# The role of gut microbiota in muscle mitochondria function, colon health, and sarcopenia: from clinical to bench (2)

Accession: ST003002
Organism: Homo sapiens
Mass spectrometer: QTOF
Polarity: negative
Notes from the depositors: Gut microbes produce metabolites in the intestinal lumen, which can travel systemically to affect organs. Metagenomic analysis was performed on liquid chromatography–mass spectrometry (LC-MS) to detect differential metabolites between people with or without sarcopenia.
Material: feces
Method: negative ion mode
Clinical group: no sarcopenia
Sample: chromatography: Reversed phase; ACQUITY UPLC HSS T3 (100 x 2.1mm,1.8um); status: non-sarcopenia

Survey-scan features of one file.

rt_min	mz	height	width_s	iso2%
5.90	194.956	4.1e2	39	-
5.90	409.259	4.0e2	2	-
5.91	243.160	3.8e2	36	-
5.91	179.841	3.2e2	5	-
5.91	217.850	4.0e2	21	-
5.92	376.139	4.8e2	3	-
5.93	172.882	3.4e2	2	-
5.93	125.874	3.3e2	8	-
5.93	224.826	2.8e2	6	-
5.94	203.832	6.7e2	7	-
5.95	609.326	5.8e2	5	-
5.96	498.288	8.8e2	3	-
5.96	222.831	4.4e2	19	-
5.96	257.175	4.1e2	37	-
5.96	218.876	3.2e2	7	-
5.96	141.868	8.5e2	21	-
5.98	426.066	6.8e2	3	-
5.98	428.063	4.5e2	2	-
5.98	402.143	3.3e2	2	-
5.99	323.183	8.7e2	3	-
5.99	503.301	8.5e2	4	-
5.99	662.283	8.4e2	3	50
5.99	223.840	7.2e2	22	-
5.99	283.191	4.6e2	2	-
5.99	364.196	4.3e2	2	-
5.99	143.991	3.3e2	4	-
6.00	626.307	3.8e2	3	-
6.00	520.908	2.6e2	3	-
6.01	344.170	7.9e2	3	-
6.01	257.082	6.6e2	4	-
6.01	254.948	3.1e2	4	-
6.01	369.097	7.2e2	4	-
6.01	317.151	6.3e2	2	-
6.01	464.300	6.2e2	2	-
6.02	503.336	1.2e3	3	-
6.02	178.834	4.9e2	21	-
6.02	256.822	4.2e2	46	-
6.02	253.826	3.9e2	8	-
6.02	432.093	3.6e2	2	-
6.02	241.793	3.0e2	2	-
6.03	539.311	4.0e2	2	-
6.03	981.016	3.7e2	44	-
6.03	396.147	3.1e2	2	-
6.03	186.121	2.9e2	7	-
6.03	114.934	2.6e2	6	-
6.05	389.985	1.2e3	3	-
6.05	391.982	1.1e3	3	-
6.05	314.117	8.4e2	3	-
6.05	467.228	6.3e2	2	-
6.05	327.113	5.1e2	3	-
6.05	365.057	4.8e2	3	-
6.05	303.068	4.5e2	2	-
6.05	393.980	4.1e2	2	-
6.06	167.144	1.2e3	4	-
6.06	239.092	5.8e2	2	-
6.06	349.093	4.7e2	2	-
6.06	119.037	3.2e2	7	-
6.06	222.842	3.0e2	4	-
6.07	407.279	7.6e2	9	-
6.07	331.139	5.1e2	3	-
6.08	438.095	8.3e2	3	-
6.09	218.876	4.2e2	8	-
6.10	405.263	3.5e2	3	-
6.10	153.868	3.5e2	3	-
6.11	528.243	9.9e2	3	-
6.11	201.834	9.1e2	22	-
6.11	487.232	7.4e2	3	-
6.11	166.865	4.0e2	5	-
6.11	550.224	3.4e2	2	-
6.11	103.977	3.2e2	10	-
6.11	498.288	1.2e3	4	-
6.11	495.331	9.3e2	3	-
6.11	418.114	4.7e2	2	-
6.11	471.286	4.2e2	2	-
6.11	110.984	3.0e2	5	-
6.12	473.325	5.4e2	4	-
6.12	353.102	3.0e2	3	-
6.13	287.222	6.4e2	2	-
6.13	517.315	5.4e2	12	-
6.14	125.874	2.9e2	4	-
6.14	227.129	2.9e2	6	-
6.15	299.113	6.2e2	4	-
6.15	258.819	3.6e2	20	-
6.16	451.269	8.8e2	3	-
6.16	253.827	2.9e2	6	-
6.17	503.336	7.1e2	4	-
6.17	496.272	4.7e2	2	-
6.18	367.224	5.5e2	2	-
6.19	394.243	5.6e2	9	-
6.19	117.020	5.3e2	227	-
6.19	187.096	4.4e2	5	-
6.19	166.865	2.9e2	3	-
6.20	197.930	2.7e2	6	-
6.21	110.984	2.8e2	9	-
6.22	129.092	8.0e2	4	-
6.22	255.160	3.4e2	13	-
6.24	624.073	1.1e3	3	-
6.24	541.240	7.7e2	3	-
6.24	559.163	6.3e2	3	-
6.24	607.197	4.6e2	2	-
